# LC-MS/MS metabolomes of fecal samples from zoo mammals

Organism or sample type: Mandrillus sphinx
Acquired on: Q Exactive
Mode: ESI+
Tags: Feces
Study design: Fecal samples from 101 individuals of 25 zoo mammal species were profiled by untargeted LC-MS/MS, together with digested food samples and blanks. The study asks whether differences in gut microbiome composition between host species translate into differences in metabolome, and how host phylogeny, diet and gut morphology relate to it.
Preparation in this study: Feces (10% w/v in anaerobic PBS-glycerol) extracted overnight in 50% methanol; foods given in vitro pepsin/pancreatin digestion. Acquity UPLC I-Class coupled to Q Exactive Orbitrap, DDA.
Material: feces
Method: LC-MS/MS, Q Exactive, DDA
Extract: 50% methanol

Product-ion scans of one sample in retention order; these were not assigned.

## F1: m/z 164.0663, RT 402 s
strong (>30%): 100.0242 118.0348
medium (5-30%): 82.0137 105.0334 115.0865 123.0401 141.0507 149.0122
weak (<5%): 121.9578 131.0013 132.0493

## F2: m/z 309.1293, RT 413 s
strong (>30%): 220.9057 309.1306
medium (5-30%): 137.0687 202.8947 221.9066 238.9167 243.9224
weak (<5%): 79.8797 83.0855 203.8961 222.9019 228.1692 245.0688

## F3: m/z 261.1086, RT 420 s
strong (>30%): 261.1064
medium (5-30%): 90.9767 107.1390 113.0706 173.0231 200.0208 201.0720 245.1142

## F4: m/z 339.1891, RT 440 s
strong (>30%): 339.1895
medium (5-30%): 83.0855 95.0854 181.0126 201.0715 202.0744 220.9057 224.0868 233.8983
weak (<5%): 67.0542 69.0700 82.9447 97.1012 111.1168 135.1176 137.0067 139.0957 161.1560 184.8909

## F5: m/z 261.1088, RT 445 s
strong (>30%): 261.1072
medium (5-30%): 57.0702 80.9480 90.9764 113.0708 116.0706 152.9662 178.9465 201.0713

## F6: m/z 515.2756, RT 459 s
strong (>30%): 413.1982 415.2141 433.2244 469.2457
medium (5-30%): 203.0219 339.1604 359.1870 451.2336 456.2390 474.2511
weak (<5%): 341.1736 357.1704 387.2175

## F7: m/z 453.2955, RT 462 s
strong (>30%): 353.2448 371.1622 453.2970
medium (5-30%): 393.2378
weak (<5%): 80.9477 120.9018 123.0425 143.0625 199.8742 271.8614 340.0865 394.2413 435.2848

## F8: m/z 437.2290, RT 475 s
strong (>30%): 215.0575 271.0835 289.0940 373.1879
medium (5-30%): 170.9948 173.0102 185.0105 187.0267 189.0054 203.0210 243.0519 256.0833 257.0678 283.0826 284.0914 285.0993 297.0997 298.1087 299.1148 312.1088 355.1789 396.2047

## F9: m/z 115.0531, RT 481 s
strong (>30%): 58.0654 87.0917
medium (5-30%): 56.0498

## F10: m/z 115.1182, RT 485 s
strong (>30%): 58.0654 87.0916
medium (5-30%): 56.0498

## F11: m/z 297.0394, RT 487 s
strong (>30%): 113.0709 171.0214 187.0164 215.0111 233.0216
medium (5-30%): 189.0319 201.0720 205.0271 212.0479 228.0198 256.0385 274.0244
weak (<5%): 228.0422 229.0281 230.0351 233.8988

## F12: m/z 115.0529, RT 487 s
strong (>30%): 58.0654 87.0916
medium (5-30%): 56.0498

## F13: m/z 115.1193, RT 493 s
strong (>30%): 58.0654 87.0916
medium (5-30%): 56.0498

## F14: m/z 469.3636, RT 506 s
strong (>30%): 89.0598 172.8248 300.7047 369.2770
medium (5-30%): 74.9860 128.9541 190.2230 193.7698

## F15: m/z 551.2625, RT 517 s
strong (>30%): 551.2640
medium (5-30%): 243.2561 249.2746 523.2721 529.8619

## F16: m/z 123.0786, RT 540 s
strong (>30%): 82.0525
medium (5-30%): 123.0790
weak (<5%): 81.0448

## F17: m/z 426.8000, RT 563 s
strong (>30%): 90.9766
weak (<5%): 190.9011 225.0356 274.2379 385.1764

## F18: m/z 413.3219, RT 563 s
strong (>30%): 413.3240
medium (5-30%): 371.1631 372.1655
weak (<5%): 90.9767 233.1962

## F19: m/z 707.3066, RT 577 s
strong (>30%): 90.9767 503.3475
medium (5-30%): 58.8951 58.9797 112.8522 158.9645 241.8269 571.3357

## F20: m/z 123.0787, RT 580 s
strong (>30%): 82.0525
medium (5-30%): 123.0788
weak (<5%): 81.0447

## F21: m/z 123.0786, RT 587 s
strong (>30%): 82.0525
medium (5-30%): 81.0447
weak (<5%): 54.0342 95.0603 123.0787

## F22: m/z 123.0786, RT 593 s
strong (>30%): 82.0525
medium (5-30%): 81.0448
weak (<5%): 54.0343 83.0604 95.0604 123.0789

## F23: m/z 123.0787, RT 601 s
strong (>30%): 82.0526
weak (<5%): 51.2903 54.4241 63.8587 68.1607 71.2094 96.3548 109.3018 115.8136

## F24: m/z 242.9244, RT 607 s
strong (>30%): 106.9504 161.0820 202.1085
medium (5-30%): 179.0927 220.1191
weak (<5%): 57.0703 59.0338 71.0857 81.9362 120.0553 122.0716 127.9046 142.1592

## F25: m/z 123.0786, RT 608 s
strong (>30%): 82.0525
medium (5-30%): 123.0788
weak (<5%): 81.0447

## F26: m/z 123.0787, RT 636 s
strong (>30%): 82.0525
medium (5-30%): 81.0447
weak (<5%): 54.0341 95.0602 123.0789

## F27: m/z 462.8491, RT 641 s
strong (>30%): 90.9765 158.9640
medium (5-30%): 122.9245 226.9518
weak (<5%): 111.1372 122.9616 130.8725 146.1935 264.1520 286.1008 293.3089 400.1935

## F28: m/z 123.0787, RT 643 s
strong (>30%): 82.0525
weak (<5%): 81.0447 95.0604 123.0801

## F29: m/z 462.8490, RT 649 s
strong (>30%): 90.9765 158.9640
medium (5-30%): 122.9246 169.7890 253.1409 271.0310 350.1269 380.7642

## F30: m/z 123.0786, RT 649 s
strong (>30%): 82.0525
medium (5-30%): 81.0447 123.0788
weak (<5%): 54.0341 95.0604
